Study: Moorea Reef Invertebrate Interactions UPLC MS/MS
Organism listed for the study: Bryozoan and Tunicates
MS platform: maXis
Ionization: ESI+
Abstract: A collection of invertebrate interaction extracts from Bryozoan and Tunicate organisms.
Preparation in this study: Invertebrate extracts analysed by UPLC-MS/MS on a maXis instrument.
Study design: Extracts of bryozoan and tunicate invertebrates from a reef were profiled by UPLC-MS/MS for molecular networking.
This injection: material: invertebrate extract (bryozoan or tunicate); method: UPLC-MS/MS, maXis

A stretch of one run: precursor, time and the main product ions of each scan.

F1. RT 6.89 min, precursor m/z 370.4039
370.4020 ... 9999
106.0852 ... 5488
311.2943 ... 4235
312.3242 ... 3686
258.2797 ... 2942
312.2888 ... 2783
202.2230 ... 2353
155.9892 ... 2313
182.0930 ... 2118
253.1052 ... 2079
352.3830 ... 1921
315.1990 ... 1843
326.3737 ... 1843
111.1187 ... 1804
149.9332 ... 1804
194.8566 ... 1804
250.1615 ... 1804
313.3434 ... 1804
203.2153 ... 1765
311.2390 ... 1765
285.1760 ... 1726
331.2136 ... 1726

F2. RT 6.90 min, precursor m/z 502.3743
200.2004 ... 9999
502.3739 ... 6074
201.2029 ... 1511

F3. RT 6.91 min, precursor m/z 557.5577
256.2630 ... 9999
284.2981 ... 7133
257.2650 ... 3427
451.2603 ... 3051
258.0559 ... 2956
305.6882 ... 2863
228.2524 ... 2583
133.0783 ... 2534
256.3112 ... 2394
293.1714 ... 2301
342.1140 ... 2301
228.2268 ... 2253
253.0260 ... 2253
490.2858 ... 2207
328.1943 ... 2159
132.1370 ... 2113
240.9117 ... 2113
104.1089 ... 2065
104.9913 ... 2065
173.0819 ... 2065
338.3426 ... 2065
226.9518 ... 2019

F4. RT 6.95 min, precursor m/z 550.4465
550.4428 ... 9999
256.2610 ... 7690
184.0702 ... 2075
509.0873 ... 1918
533.4347 ... 1745
257.2646 ... 1540
512.0805 ... 1368
511.0927 ... 1195
510.1209 ... 1100
270.2885 ... 1069
403.6713 ... 959
480.2785 ... 881
488.2891 ... 881
504.2700 ... 881
304.1669 ... 865
293.1714 ... 849
547.7053 ... 849
367.3321 ... 818
410.2838 ... 818
129.0504 ... 802
185.0855 ... 770
265.1330 ... 770

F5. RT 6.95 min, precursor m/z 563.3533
293.1696 ... 9999
561.3928 ... 3186
297.2369 ... 2020
294.1728 ... 1814
233.1494 ... 1554
366.8709 ... 1503
99.0475 ... 1477
195.8879 ... 1424
181.0451 ... 1269
227.1449 ... 1269
297.2654 ... 1269
357.2019 ... 1269
291.1587 ... 1191
291.8957 ... 1140
307.1993 ... 1140
378.8649 ... 1140
561.0518 ... 1114
242.9225 ... 1088
434.1490 ... 1088
504.3147 ... 1088
508.4054 ... 1088
261.0873 ... 1062

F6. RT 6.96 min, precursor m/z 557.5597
256.2619 ... 9999
284.2946 ... 6923
293.1742 ... 2115
169.1912 ... 2019
245.1441 ... 1891
479.2808 ... 1827
290.2058 ... 1763
555.3798 ... 1571
492.3181 ... 1538
104.1066 ... 1506
529.3770 ... 1506
157.0816 ... 1474
124.9354 ... 1443
285.3472 ... 1443
175.0921 ... 1410
341.1851 ... 1410
380.3206 ... 1346
384.2419 ... 1346
240.1344 ... 1315
376.8467 ... 1315
555.2626 ... 1315
285.3042 ... 1282

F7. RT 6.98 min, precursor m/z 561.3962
561.3973 ... 9999
288.9235 ... 2053
414.3019 ... 1730
161.0195 ... 1525
155.0044 ... 1495
263.1577 ... 1466
495.3100 ... 1466
75.8722 ... 1407
477.3013 ... 1319
104.1045 ... 1290
333.2253 ... 1290
349.2879 ... 1290
391.3820 ... 1290
302.9019 ... 1261
455.2657 ... 1261
473.3163 ... 1261
393.2296 ... 1232
131.9746 ... 1202
184.0762 ... 1202
257.2603 ... 1173
421.2006 ... 1173
235.1244 ... 1144

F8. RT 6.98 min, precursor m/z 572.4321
256.2620 ... 9999
257.2655 ... 4055
474.8060 ... 3676
515.3168 ... 3459
347.3687 ... 3405
357.3595 ... 2973
343.7048 ... 2649
256.2950 ... 2541
459.2679 ... 2541
171.1196 ... 2486
235.1305 ... 2486
300.2784 ... 2486
329.9475 ... 2486
296.2544 ... 2433
265.1036 ... 2378
290.1209 ... 2378
296.1962 ... 2378
180.9593 ... 2324
323.2189 ... 2324
450.9019 ... 2324
159.1849 ... 2270
570.3992 ... 2270

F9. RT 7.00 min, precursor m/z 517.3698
517.3690 ... 9999
238.0799 ... 1573
472.2959 ... 1498
332.1915 ... 1446
276.1230 ... 1319
393.8571 ... 1319
332.2749 ... 1244
403.1759 ... 1218
133.1012 ... 1142
146.1171 ... 1142
179.1046 ... 1142
359.1969 ... 1142
469.8999 ... 1142
236.1259 ... 1117
343.1725 ... 1091
135.0542 ... 1066
182.0607 ... 1041
184.0727 ... 1041
195.0564 ... 1041
200.1983 ... 1015
228.2313 ... 1015
237.1172 ... 1015

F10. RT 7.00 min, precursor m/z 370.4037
370.4003 ... 9999
202.2127 ... 5048
230.2468 ... 4392
259.2842 ... 3830
128.0469 ... 2944
296.0732 ... 2710
318.2182 ... 2524
268.2674 ... 2430
309.8613 ... 2336
311.2937 ... 2336
98.9564 ... 2103
175.1842 ... 2103
346.3651 ... 2103
153.0175 ... 2055
326.2585 ... 2055
174.1931 ... 1963
162.9485 ... 1915
312.3251 ... 1915
291.9126 ... 1869
312.3521 ... 1869
130.9963 ... 1822
252.9089 ... 1728

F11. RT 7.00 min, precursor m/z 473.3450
473.3448 ... 9999
252.1472 ... 1263
162.9536 ... 1221
133.0875 ... 1097
136.1126 ... 1097
286.2315 ... 1097
244.0801 ... 1077
261.1451 ... 1035
202.1243 ... 994
118.9182 ... 973
222.9824 ... 973
315.3755 ... 973
256.0787 ... 952
412.3894 ... 952
121.0970 ... 931
368.2398 ... 931
439.2655 ... 931
301.1427 ... 890
249.1212 ... 870
298.8414 ... 870
384.9283 ... 870
238.1382 ... 849

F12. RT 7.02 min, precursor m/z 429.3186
429.3170 ... 9999
184.0696 ... 1921
139.0310 ... 1587
311.3022 ... 1237
200.1996 ... 1063
312.2854 ... 1005
255.2328 ... 903
291.1689 ... 873
252.1536 ... 859
144.1046 ... 844
255.1661 ... 771
104.1057 ... 757
114.0818 ... 742
201.2071 ... 727
163.0400 ... 713
256.2574 ... 699
263.0805 ... 699
267.1415 ... 655
298.3123 ... 655
312.3254 ... 655
307.2063 ... 640
172.0081 ... 626

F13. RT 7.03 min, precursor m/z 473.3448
473.3442 ... 9999
429.2190 ... 1601
316.1955 ... 1571
93.0695 ... 1540
339.0930 ... 1540
254.1568 ... 1510
261.2159 ... 1510
303.2484 ... 1481
467.2565 ... 1481
202.9233 ... 1389
281.1877 ... 1360
318.6619 ... 1360
166.0967 ... 1299
430.7987 ... 1299
447.2090 ... 1268
158.9617 ... 1238
163.0705 ... 1238
341.1655 ... 1208
423.3139 ... 1178
235.1459 ... 1148
295.2456 ... 1148
352.3505 ... 1148

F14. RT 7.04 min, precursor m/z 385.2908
385.2931 ... 9999
290.9043 ... 2490
310.3343 ... 2448
322.8796 ... 2245
136.9423 ... 2204
252.9027 ... 2204
364.9078 ... 2204
303.8202 ... 2081
135.0750 ... 2041
329.9008 ... 1999
213.0742 ... 1959
295.2012 ... 1959
276.1297 ... 1877
276.9467 ... 1877
181.0451 ... 1837
224.9381 ... 1837
213.1642 ... 1795
292.8782 ... 1795
339.2139 ... 1795
203.0140 ... 1714
216.9853 ... 1673
240.1991 ... 1673

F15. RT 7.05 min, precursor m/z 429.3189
429.3156 ... 9999
150.0403 ... 2551
343.1817 ... 2510
157.0469 ... 2469
282.6958 ... 2469
427.3048 ... 2469
282.1777 ... 2429
347.2060 ... 2429
252.1378 ... 2307
184.0742 ... 2267
365.3259 ... 2267
284.6891 ... 2186
174.1354 ... 2146
258.0388 ... 2064
158.9643 ... 2024
187.1900 ... 2024
145.0971 ... 1903
222.0746 ... 1903
268.2805 ... 1903
300.8908 ... 1903
133.0990 ... 1863
254.9247 ... 1863

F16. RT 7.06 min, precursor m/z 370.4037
370.4044 ... 9999
212.2335 ... 5000
256.8878 ... 3462
276.1495 ... 3022
202.2410 ... 2966
240.2700 ... 2912
253.0830 ... 2856
174.1827 ... 2802
350.2330 ... 2746
260.8174 ... 2583
324.3265 ... 2583
311.2950 ... 2417
187.0431 ... 2252
198.9704 ... 2252
311.3301 ... 2252
327.0782 ... 2197
341.9411 ... 2197
328.0790 ... 2142
278.9727 ... 2087
354.7889 ... 2087
260.2781 ... 2032
263.8650 ... 2032

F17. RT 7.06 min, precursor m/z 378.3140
378.3134 ... 9999
172.1114 ... 7074
161.1293 ... 4255
109.1005 ... 2768
372.9034 ... 2717
272.2402 ... 2614
237.1670 ... 2512
147.1166 ... 2461
105.0676 ... 2409
232.2203 ... 2358
201.1422 ... 2256
292.8854 ... 2256
106.9239 ... 2204
143.0678 ... 2204
117.0710 ... 2153
222.9082 ... 2153
162.9486 ... 2102
186.1221 ... 2102
350.2963 ... 2102
253.1811 ... 2051
120.1120 ... 1999
180.9594 ... 1999

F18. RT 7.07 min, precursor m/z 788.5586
184.0726 ... 9999
788.5545 ... 8651
729.4789 ... 6528
584.5001 ... 3833
730.4780 ... 3322
731.4942 ... 2695
732.5233 ... 2306
606.5215 ... 2005
155.1828 ... 1826
605.4861 ... 1797
611.6438 ... 1706
598.5319 ... 1587
104.1076 ... 1556
586.5492 ... 1556
108.0746 ... 1527
552.7907 ... 1527
146.9863 ... 1437
673.1586 ... 1437
785.5303 ... 1437
267.2617 ... 1407
743.4713 ... 1407
636.7119 ... 1377

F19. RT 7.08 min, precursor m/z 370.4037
370.4008 ... 9999
230.2411 ... 4299
145.0971 ... 3188
368.4308 ... 2898
198.2220 ... 2610
341.1985 ... 2512
296.3163 ... 2416
194.0106 ... 2319
323.2371 ... 2319
240.2743 ... 2270
325.3399 ... 2221
181.0290 ... 2174
352.3952 ... 2125
265.1427 ... 2077
169.0188 ... 1981
202.2169 ... 1981
278.2854 ... 1981
199.1500 ... 1883
354.8858 ... 1787
248.9298 ... 1739
312.3241 ... 1739
202.8326 ... 1691

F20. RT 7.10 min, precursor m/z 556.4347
256.2610 ... 9999
556.4278 ... 4128
257.2656 ... 3593
284.2976 ... 1697
245.1191 ... 1406
554.3813 ... 1250
228.2373 ... 1205
239.2659 ... 1183
148.1485 ... 1138
286.2988 ... 1138
553.4133 ... 1138
285.2970 ... 1116
214.9100 ... 1049
420.7968 ... 1049
185.0707 ... 1005
350.8878 ... 1005
424.8293 ... 1005
501.2907 ... 982
511.2661 ... 982
512.0984 ... 982
521.4759 ... 982
238.1474 ... 960

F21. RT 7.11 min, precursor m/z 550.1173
509.0901 ... 9999
511.0905 ... 4746
510.0906 ... 3340
548.4565 ... 2351
508.9885 ... 1340
493.0751 ... 1208
267.1837 ... 1077
430.3157 ... 1077
431.7816 ... 1077
135.0565 ... 1033
204.9085 ... 1033
368.2207 ... 1033
511.9949 ... 989
279.1687 ... 945
130.9963 ... 923
458.8250 ... 923
464.3505 ... 923
188.0918 ... 901
235.1519 ... 901
346.3281 ... 901
493.2496 ... 879
509.9851 ... 879

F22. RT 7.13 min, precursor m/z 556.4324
553.3882 ... 9999
256.2682 ... 9677
556.4319 ... 6718
554.3667 ... 6479
554.4033 ... 5917
522.7715 ... 5517
284.3005 ... 5278
239.1492 ... 5122
377.1867 ... 4560
430.3118 ... 4480
263.1257 ... 4240
328.0755 ... 4240
430.4067 ... 4160
162.9410 ... 3999
251.0904 ... 3999
453.2823 ... 3999
554.4589 ... 3999
180.9729 ... 3921
275.1194 ... 3840
202.0403 ... 3759
330.1611 ... 3759
216.9180 ... 3679

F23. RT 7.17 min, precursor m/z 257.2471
234.9445 ... 9999
156.8796 ... 5434
121.9653 ... 5107
142.0158 ... 5107
236.9518 ... 5107
252.9468 ... 5000
114.0902 ... 4890
172.9484 ... 4238
135.1143 ... 4130
198.9224 ... 4021
183.9225 ... 3913
202.1589 ... 3913
217.9443 ... 3913
187.1110 ... 3586
217.0408 ... 3479
103.9706 ... 2610
241.0104 ... 1739
200.9221 ... 1305
161.9345 ... 652

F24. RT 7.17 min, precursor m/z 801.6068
184.0705 ... 9999
742.5365 ... 4406
801.6033 ... 3420
431.2320 ... 2895
618.5692 ... 2829
745.4937 ... 2829
168.0942 ... 2763
630.0091 ... 2763
681.1754 ... 2763
434.3726 ... 2697
743.5684 ... 2697
460.2660 ... 2632
707.7166 ... 2566
586.2647 ... 2500
611.5156 ... 2500
293.2870 ... 2434
798.5578 ... 2368
66.8818 ... 2302
207.9920 ... 2302
665.6810 ... 2302
106.9526 ... 2236
697.6990 ... 2236

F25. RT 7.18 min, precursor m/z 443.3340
443.3350 ... 9999
255.1755 ... 4384
208.1297 ... 4314
264.9612 ... 3630
295.1839 ... 3562
302.8916 ... 3562
343.1888 ... 3562
171.1379 ... 3288
182.1224 ... 3288
291.2366 ... 3220
304.2049 ... 3081
48.0717 ... 3012
147.0803 ... 3012
222.9378 ... 3012
223.0061 ... 3012
298.2399 ... 3012
299.1887 ... 3012
366.8593 ... 3012
285.1220 ... 2944
243.2325 ... 2876
441.2226 ... 2876
157.0491 ... 2807

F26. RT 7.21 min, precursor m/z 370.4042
370.4023 ... 9999
202.2189 ... 1066
184.2043 ... 716
230.2474 ... 711
156.1760 ... 598
254.8420 ... 420
203.2191 ... 391
352.4000 ... 385
286.3055 ... 373
355.0885 ... 355
320.8847 ... 349
346.0541 ... 314
351.0895 ... 314
321.0878 ... 308
368.4244 ... 302
200.2028 ... 296
303.9102 ... 296
212.2357 ... 290
95.0854 ... 284
184.0698 ... 284
282.2645 ... 284
289.9652 ... 284

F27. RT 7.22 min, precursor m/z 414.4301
414.4298 ... 9999
184.0729 ... 8749
352.4003 ... 7411
140.9583 ... 4643
245.1502 ... 4465
123.0263 ... 4375
101.0548 ... 4284
295.0439 ... 4284
175.1420 ... 4196
257.1843 ... 4196
274.2808 ... 4196
367.2071 ... 4196
143.0868 ... 4106
292.9057 ... 4106
216.9676 ... 4018
276.0370 ... 4018
233.0855 ... 3840
236.1595 ... 3840
326.3698 ... 3750
256.2633 ... 3659
382.7500 ... 3659
310.8564 ... 3571

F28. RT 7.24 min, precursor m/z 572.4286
256.2615 ... 9999
516.3593 ... 5693
572.4311 ... 5615
464.7788 ... 3923
490.3692 ... 3769
492.3047 ... 3769
270.2734 ... 3691
290.2057 ... 3537
438.7445 ... 3537
344.3174 ... 3462
423.3056 ... 3462
257.2687 ... 3383
258.2731 ... 3383
386.1741 ... 3383
458.2883 ... 3383
553.2255 ... 3308
175.1420 ... 3230
259.2906 ... 3230
347.2947 ... 3230
487.9102 ... 3230
146.9815 ... 3154
369.1143 ... 3154

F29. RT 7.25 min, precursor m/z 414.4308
414.4280 ... 9999
353.3944 ... 9589
184.0695 ... 5815
180.9686 ... 5507
205.1620 ... 5507
357.2431 ... 5307
251.0745 ... 5102
398.3460 ... 5000
108.9800 ... 4897
125.0020 ... 4897
263.1578 ... 4694
352.4021 ... 4592
104.1086 ... 4489
339.2137 ... 4489
359.2383 ... 4489
121.1014 ... 4387
358.1722 ... 4387
288.1122 ... 4284
312.8831 ... 4284
303.1894 ... 4184
388.3346 ... 4184
301.0667 ... 4082

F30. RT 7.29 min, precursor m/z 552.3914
552.3863 ... 9999
270.2813 ... 4126
231.0556 ... 4055
288.9165 ... 3845
241.1249 ... 3776
550.4432 ... 3706
396.2293 ... 3635
277.1785 ... 3567
301.1843 ... 3567
529.3543 ... 3567
535.9645 ... 3567
285.2029 ... 3147
255.1567 ... 2937
399.2202 ... 2798
489.3219 ... 2727
481.5829 ... 2656
162.9410 ... 2588
284.3025 ... 2588
410.8281 ... 2588
390.2697 ... 2517
433.0392 ... 2517
167.1082 ... 2447

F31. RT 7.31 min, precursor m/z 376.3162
160.1173 ... 9999
376.3209 ... 9828
219.1688 ... 9481
157.1015 ... 8964
309.1755 ... 7929
129.0504 ... 7758
365.3144 ... 7411
356.2852 ... 7070
374.3604 ... 7070
162.9460 ... 6894
251.1880 ... 6894
284.8703 ... 6894
310.9161 ... 6894
172.1151 ... 6723
223.0953 ... 6552
362.1508 ... 6552
241.1062 ... 6205
270.2354 ... 6205
101.0568 ... 6035
289.6978 ... 5688
329.1245 ... 5688
226.0042 ... 5517

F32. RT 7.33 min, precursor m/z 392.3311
392.3304 ... 9999
172.1156 ... 7172
285.1750 ... 4397
149.1380 ... 3613
174.1259 ... 3349
201.1396 ... 3037
378.4550 ... 2983
116.0083 ... 2932
321.1844 ... 2932
144.0951 ... 2878
219.2208 ... 2827
133.1082 ... 2776
387.9746 ... 2776
133.0050 ... 2512
252.1790 ... 2512
309.1653 ... 2512
257.1304 ... 2461
93.0658 ... 2408
218.9205 ... 2356
368.8931 ... 2356
123.1147 ... 2303
173.1021 ... 2303

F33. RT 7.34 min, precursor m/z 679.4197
679.4186 ... 9999
536.9966 ... 3217
122.0621 ... 2920
586.3088 ... 2871
283.3418 ... 2624
184.0798 ... 2475
348.1705 ... 2475
422.3695 ... 2475
413.2587 ... 2425
413.2911 ... 2376
389.2577 ... 2278
276.1200 ... 2178
571.2507 ... 2178
253.1338 ... 2129
304.1845 ... 2129
370.2314 ... 2129
220.9321 ... 2030
484.2580 ... 2030
225.0665 ... 1980
300.2841 ... 1980
400.2104 ... 1980
308.3440 ... 1931

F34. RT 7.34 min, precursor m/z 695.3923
184.0727 ... 9999
695.3924 ... 1999
499.2804 ... 1333
399.1289 ... 1311
541.2685 ... 1311
364.3080 ... 1244
216.0197 ... 1200
140.9655 ... 1178
692.4889 ... 1178
235.1657 ... 1155
692.5604 ... 1133
353.2885 ... 1111
519.4164 ... 1111
652.6198 ... 1111
113.1533 ... 1000
489.4805 ... 1000
137.0559 ... 978
693.4737 ... 978
233.2285 ... 956
336.1221 ... 933
677.9358 ... 933
678.4952 ... 933

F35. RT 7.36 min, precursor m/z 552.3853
552.3835 ... 9999
341.1843 ... 6933
350.8889 ... 6479
208.1445 ... 6362
430.3370 ... 6362
348.7647 ... 6249
177.1247 ... 5683
232.0880 ... 5683
517.7273 ... 5683
115.9719 ... 5566
267.1711 ... 5454
416.9831 ... 5454
441.3028 ... 5454
289.1365 ... 5341
479.2902 ... 5341
345.0195 ... 5112
395.4857 ... 5112
429.9616 ... 5112
512.2657 ... 5112
298.3213 ... 5000
221.1185 ... 4885
424.3136 ... 4885

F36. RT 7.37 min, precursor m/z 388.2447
388.2456 ... 9999
276.1204 ... 8012
176.1072 ... 7865
184.0727 ... 7353
121.1001 ... 6176
134.0911 ... 6030
194.1169 ... 5439
386.3867 ... 5366
142.0491 ... 5219
331.2970 ... 5219
261.0200 ... 4853
251.9327 ... 4265
328.2306 ... 4265
149.0939 ... 4118
213.1353 ... 4118
343.1979 ... 4118
385.2292 ... 4118
111.0454 ... 3896
344.1923 ... 3896
69.8900 ... 3676
119.0680 ... 3676
291.0741 ... 3603

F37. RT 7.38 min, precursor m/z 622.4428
259.1900 ... 9999
481.4215 ... 4138
260.1948 ... 3152
498.8494 ... 2856
120.0053 ... 2759
341.1878 ... 2759
370.7980 ... 2759
284.2834 ... 2710
341.4230 ... 2610
97.0682 ... 2463
125.1334 ... 2463
173.0533 ... 2463
364.2890 ... 2413
293.1341 ... 2364
366.2886 ... 2315
415.0640 ... 2315
383.1941 ... 2217
581.9680 ... 2168
309.1513 ... 2118
266.1122 ... 2069
433.1801 ... 2069
520.4414 ... 2069

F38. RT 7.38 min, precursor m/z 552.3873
552.3852 ... 9999
176.9552 ... 1736
157.0966 ... 1672
225.1083 ... 1639
308.2916 ... 1639
168.9750 ... 1576
134.9966 ... 1511
398.8667 ... 1511
293.1716 ... 1479
411.2798 ... 1479
478.3615 ... 1446
284.2901 ... 1415
524.2416 ... 1415
377.4651 ... 1383
404.7513 ... 1383
219.0942 ... 1350
504.3508 ... 1350
433.2919 ... 1318
464.3442 ... 1318
465.9550 ... 1318
493.2678 ... 1318
544.1783 ... 1318

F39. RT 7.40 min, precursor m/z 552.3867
552.3836 ... 9999
507.5273 ... 911
361.2072 ... 713
403.2841 ... 701
347.2080 ... 689
184.0708 ... 666
368.9696 ... 666
161.0501 ... 608
320.0946 ... 608
435.8460 ... 608
206.1920 ... 596
238.0126 ... 572
313.1826 ... 561
296.1454 ... 549
344.2034 ... 549
384.1916 ... 514
478.8372 ... 514
276.0440 ... 502
449.2222 ... 491
491.3260 ... 491
104.1047 ... 479
547.0217 ... 479

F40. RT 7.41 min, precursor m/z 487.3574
487.3591 ... 9999
256.2592 ... 4697
326.2768 ... 2824
184.2075 ... 2063
184.2385 ... 1968
257.2707 ... 1872
205.1993 ... 1841
320.1694 ... 1809
250.1459 ... 1745
302.2129 ... 1745
377.2217 ... 1745
185.2108 ... 1714
316.1534 ... 1682
216.9825 ... 1650
281.0698 ... 1587
297.1799 ... 1555
233.0767 ... 1523
408.7587 ... 1523
240.9150 ... 1460
327.2080 ... 1460
308.9066 ... 1428
205.1252 ... 1396

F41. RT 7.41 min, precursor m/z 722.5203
184.0729 ... 9999
176.0560 ... 4882
185.0747 ... 2491
722.5136 ... 2259
389.2485 ... 1993
254.2775 ... 1960
149.0967 ... 1927
529.4598 ... 1893
410.2922 ... 1860
114.0904 ... 1760
390.2563 ... 1694
715.2884 ... 1661
169.0965 ... 1528
610.2825 ... 1528
329.2872 ... 1495
388.2562 ... 1495
379.2435 ... 1462
391.2724 ... 1462
393.2220 ... 1462
395.2917 ... 1428
277.0992 ... 1395
548.3581 ... 1395

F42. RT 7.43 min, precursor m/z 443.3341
443.3334 ... 9999
191.1072 ... 1872
242.0678 ... 1327
107.0947 ... 1256
131.0305 ... 1208
180.9556 ... 1208
252.1253 ... 1185
109.0632 ... 1161
183.0067 ... 1161
231.1706 ... 1161
337.2132 ... 1161
381.2653 ... 1161
276.1728 ... 1138
261.2578 ... 1114
196.0439 ... 1066
211.1133 ... 1066
245.1411 ... 1066
434.6550 ... 1066
121.0752 ... 1042
163.8410 ... 1042
261.1710 ... 1019
270.2715 ... 1019

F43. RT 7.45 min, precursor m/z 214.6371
112.9905 ... 9999
130.9992 ... 9403
145.9754 ... 5546
148.1244 ... 4851
198.1802 ... 4555
131.9862 ... 4355
133.9863 ... 3960
149.9381 ... 3664
188.0265 ... 3564
98.9763 ... 2871
81.9778 ... 2475
167.0311 ... 2278
149.0092 ... 1881

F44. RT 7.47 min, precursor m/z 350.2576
331.2165 ... 9999
112.0279 ... 9936
313.2689 ... 9159
231.1404 ... 6127
131.0002 ... 5742
313.2029 ... 4387
193.9526 ... 4323
149.0068 ... 4257
295.1884 ... 4065
245.9577 ... 3999
276.9037 ... 3872
109.1027 ... 3742
319.2481 ... 3354
240.1430 ... 3291
121.0358 ... 3161
123.1147 ... 3161
223.0445 ... 3161
224.0620 ... 2903
317.2966 ... 2903
226.0582 ... 2839
300.9185 ... 2839
271.1518 ... 2773

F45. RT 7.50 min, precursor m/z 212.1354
131.0031 ... 9999
149.0132 ... 5000
142.9655 ... 3393
199.1222 ... 3154
177.0212 ... 2917
95.0854 ... 2739
120.8389 ... 2558
132.0066 ... 2380
119.0853 ... 2202
154.9747 ... 2024
84.9961 ... 1964
165.0447 ... 1846
183.9738 ... 1846
53.0497 ... 357

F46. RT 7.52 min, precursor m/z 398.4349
398.4329 ... 9999
180.9541 ... 1459
161.0323 ... 1101
313.2070 ... 1101
230.2506 ... 1086
144.0854 ... 982
177.0345 ... 937
105.9308 ... 833
210.9658 ... 788
213.1032 ... 759
277.2148 ... 759
331.2171 ... 759
149.0577 ... 744
339.2175 ... 744
131.0008 ... 699
286.1777 ... 685
135.1143 ... 669
212.2366 ... 669
233.0856 ... 669
311.1898 ... 669
383.1666 ... 669
154.0551 ... 655

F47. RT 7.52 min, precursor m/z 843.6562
184.0744 ... 9999
843.6542 ... 9174
784.5879 ... 5952
229.0675 ... 4711
515.3037 ... 4711
204.0846 ... 4462
183.1358 ... 4379
235.1245 ... 4213
652.6599 ... 4050
658.3683 ... 4050
785.5877 ... 3967
378.2612 ... 3801
512.3461 ... 3635
660.5627 ... 3635
196.0160 ... 3554
209.1066 ... 3554
623.1836 ... 3554
520.4138 ... 3388
776.5995 ... 3222
361.2846 ... 3139
464.7962 ... 3139
536.9132 ... 3139

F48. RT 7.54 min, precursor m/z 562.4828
562.4776 ... 9999
284.2920 ... 4904
219.1716 ... 2264
285.2948 ... 1792
524.2368 ... 1056
305.2111 ... 1019
361.2166 ... 1019
284.3380 ... 981
430.3159 ... 981
168.1898 ... 962
292.8922 ... 925
419.2805 ... 887
288.9182 ... 868
290.9315 ... 868
508.2621 ... 849
310.1521 ... 830
325.1208 ... 811
387.2851 ... 792
308.2286 ... 773
82.9060 ... 755
447.2259 ... 755
453.2272 ... 755

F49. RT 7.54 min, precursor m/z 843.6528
184.0712 ... 9999
514.8208 ... 4016
843.6578 ... 3940
384.7607 ... 3789
139.0779 ... 3711
513.8329 ... 3711
81.8733 ... 3635
789.5681 ... 3635
244.9916 ... 3559
513.3376 ... 3408
241.0661 ... 3332
459.3409 ... 3332
558.2052 ... 3332
785.5971 ... 3332
518.4510 ... 3181
841.7302 ... 3181
514.3290 ... 3029
563.2966 ... 3029
716.7568 ... 3029
262.0556 ... 2954
328.1367 ... 2954
841.1244 ... 2954

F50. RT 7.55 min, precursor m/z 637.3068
353.2641 ... 9999
581.2372 ... 8305
305.2625 ... 4231
354.2718 ... 3808
305.1727 ... 3193
583.2509 ... 2846
582.2436 ... 2732
355.2669 ... 2693
635.4193 ... 2654
305.2155 ... 2614
351.1568 ... 2578
483.1816 ... 2461
163.1823 ... 2269
123.0419 ... 2153
441.7829 ... 2153
459.0042 ... 2038
408.2720 ... 1922
307.2342 ... 1808
220.9350 ... 1769
469.1100 ... 1769
259.2203 ... 1731
261.2384 ... 1731

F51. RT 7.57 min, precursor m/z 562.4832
562.4801 ... 9999
284.2933 ... 8974
285.2975 ... 3584
219.1734 ... 3100
305.2085 ... 2184
220.1758 ... 1914
467.8759 ... 1564
355.2424 ... 1537
146.0210 ... 1510
344.1921 ... 1428
348.2000 ... 1428
88.0729 ... 1321
353.2509 ... 1294
467.9619 ... 1294
510.3133 ... 1294
221.2041 ... 1267
150.1598 ... 1240
299.2371 ... 1240
464.3554 ... 1240
184.0737 ... 1213
306.2136 ... 1213
156.1308 ... 1186

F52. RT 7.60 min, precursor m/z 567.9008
402.7645 ... 9999
403.7681 ... 4751
403.2663 ... 4545
341.1799 ... 3801
343.1929 ... 3676
404.7652 ... 3098
521.3324 ... 2768
565.3616 ... 2602
405.2635 ... 2190
361.2091 ... 2148
274.1272 ... 2066
404.2729 ... 2066
113.1342 ... 2025
464.3762 ... 2025
235.1338 ... 1983
350.2712 ... 1983
500.1783 ... 1942
384.7997 ... 1900
434.8249 ... 1900
277.1718 ... 1859
539.2572 ... 1859
566.3690 ... 1859

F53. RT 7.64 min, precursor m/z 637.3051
581.2409 ... 9999
582.2439 ... 4633
525.1774 ... 3889
637.3025 ... 3632
526.1840 ... 1592
393.0800 ... 1573
353.2614 ... 1067
379.2831 ... 915
305.1633 ... 887
469.1078 ... 791
259.1891 ... 734
304.2565 ... 705
394.0912 ... 667
583.2449 ... 629
162.1143 ... 534
306.2518 ... 524
437.2419 ... 524
406.2810 ... 515
125.1289 ... 496
294.2826 ... 496
367.1148 ... 496
444.2066 ... 496

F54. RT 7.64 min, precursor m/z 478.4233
200.2007 ... 9999
478.4235 ... 2384
290.8805 ... 1289
247.0755 ... 1241
166.0915 ... 1192
184.0737 ... 1192
349.2101 ... 1192
296.2683 ... 1167
467.2994 ... 1144
309.1965 ... 1119
201.2000 ... 1095
253.1811 ... 1095
353.2096 ... 1095
366.8785 ... 1095
261.1612 ... 1070
461.2695 ... 1070
286.1541 ... 1046
198.9676 ... 1022
268.2902 ... 1022
356.6532 ... 1022
112.9777 ... 997
309.1685 ... 973

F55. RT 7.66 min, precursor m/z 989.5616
659.2851 ... 9999
660.2900 ... 3540
354.2689 ... 1546
353.2694 ... 1456
456.4386 ... 930
457.4968 ... 566
821.9110 ... 556
661.2929 ... 546
467.2522 ... 536
204.0866 ... 516
701.8876 ... 506
458.4403 ... 465
678.3082 ... 465
353.3076 ... 445
409.1365 ... 445
457.4447 ... 445
785.6327 ... 445
789.4506 ... 445
701.2923 ... 435
788.5511 ... 435
226.9442 ... 425
553.2538 ... 425

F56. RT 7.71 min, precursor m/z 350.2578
313.1974 ... 9999
331.2148 ... 9735
131.0015 ... 9008
231.1428 ... 6093
223.0454 ... 4436
121.0347 ... 4172
240.1499 ... 4106
194.1326 ... 3642
233.0918 ... 3642
112.0262 ... 3244
149.0141 ... 3244
172.7890 ... 3244
232.1307 ... 3244
109.1037 ... 3112
154.9848 ... 3112
313.2690 ... 2981
220.1729 ... 2915
332.2232 ... 2915
333.2293 ... 2915
167.0182 ... 2780
140.1402 ... 2715
114.0203 ... 2649

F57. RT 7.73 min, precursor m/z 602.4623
602.4612 ... 9999
300.2848 ... 3535
256.3018 ... 2973
267.1361 ... 2715
121.1015 ... 2544
255.0868 ... 2544
354.2498 ... 2500
540.4728 ... 2457
323.1836 ... 2328
586.5159 ... 2328
190.1736 ... 2241
453.2273 ... 2241
249.1936 ... 2156
284.2942 ... 2156
295.1262 ... 2156
461.3638 ... 2026
543.3851 ... 2026
81.0942 ... 1982
447.2934 ... 1982
256.2543 ... 1940
321.1986 ... 1897
495.7888 ... 1897

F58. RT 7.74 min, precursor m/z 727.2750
659.2841 ... 9999
184.0696 ... 3576
660.2841 ... 2759
669.4705 ... 2629
413.2101 ... 2544
99.0594 ... 2500
146.9840 ... 2328
269.0957 ... 2328
543.4176 ... 2198
277.1742 ... 2156
108.0850 ... 2026
279.2753 ... 2026
285.1761 ... 1982
351.2129 ... 1982
361.2735 ... 1982
684.3413 ... 1982
705.3807 ... 1982
399.2003 ... 1940
170.1611 ... 1897
305.2434 ... 1897
408.7546 ... 1897
479.3726 ... 1897

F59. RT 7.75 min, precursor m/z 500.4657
500.4636 ... 9999
244.2259 ... 8798
200.2018 ... 5942
283.2615 ... 5161
245.2273 ... 2629
421.3112 ... 2142
430.3242 ... 1883
314.0489 ... 1850
284.2660 ... 1655
439.3282 ... 1655
268.1568 ... 1623
283.2991 ... 1623
422.9213 ... 1623
245.2656 ... 1590
274.9874 ... 1590
280.1534 ... 1590
469.8872 ... 1590
241.0723 ... 1559
262.2425 ... 1559
184.0711 ... 1493
342.1546 ... 1493
147.1171 ... 1461

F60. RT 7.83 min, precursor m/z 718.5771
184.0723 ... 9999
339.2885 ... 4084
340.2873 ... 2252
659.2905 ... 2054
464.3469 ... 1758
660.2861 ... 1732
393.2423 ... 1633
226.9475 ... 1534
325.2934 ... 1460
185.0768 ... 1387
326.1693 ... 1312
351.2915 ... 1312
575.5420 ... 1312
452.3179 ... 1286
313.1828 ... 1262
350.1517 ... 1262
403.2605 ... 1238
348.8986 ... 1188
240.9275 ... 1163
716.5758 ... 1163
466.8747 ... 1139
665.3284 ... 1139

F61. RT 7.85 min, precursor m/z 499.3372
244.2267 ... 9999
200.2021 ... 9711
121.1015 ... 5771
318.2503 ... 5673
86.9955 ... 5288
469.2279 ... 5288
483.4703 ... 5097
329.8901 ... 4711
201.2100 ... 4519
244.9761 ... 4519
153.1209 ... 4423
158.9643 ... 4326
259.0251 ... 4326
285.8953 ... 4326
215.1348 ... 4231
170.1040 ... 4038
230.0741 ... 4038
430.3160 ... 4038
351.2799 ... 3942
185.9459 ... 3845
283.2600 ... 3845
368.1485 ... 3845

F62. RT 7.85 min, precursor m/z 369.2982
369.2966 ... 9999
147.1142 ... 6142
194.1326 ... 5175
264.9550 ... 4824
139.1483 ... 4560
285.2365 ... 4472
300.1910 ... 3947
317.2009 ... 3859
180.9542 ... 3772
191.0632 ... 3684
216.9092 ... 3684
251.1251 ... 3596
341.1620 ... 3596
298.9001 ... 3420
330.0491 ... 3420
165.1215 ... 3244
325.3289 ... 3244
127.0048 ... 3156
199.1024 ... 3071
275.0732 ... 2983
259.1147 ... 2895
267.1579 ... 2807

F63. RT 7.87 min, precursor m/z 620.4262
257.1703 ... 9999
362.1668 ... 6894
464.8174 ... 6308
419.1337 ... 6020
258.1868 ... 5922
293.0759 ... 5727
91.0505 ... 5341
201.1478 ... 5146
186.2387 ... 4951
306.1646 ... 4951
340.2805 ... 4951
242.9289 ... 4853
256.1741 ... 4853
339.2174 ... 4853
145.0970 ... 4563
140.8827 ... 4465
279.2637 ... 4370
300.9252 ... 4370
420.9232 ... 4370
527.2418 ... 4370
109.1025 ... 4272
141.0953 ... 4174
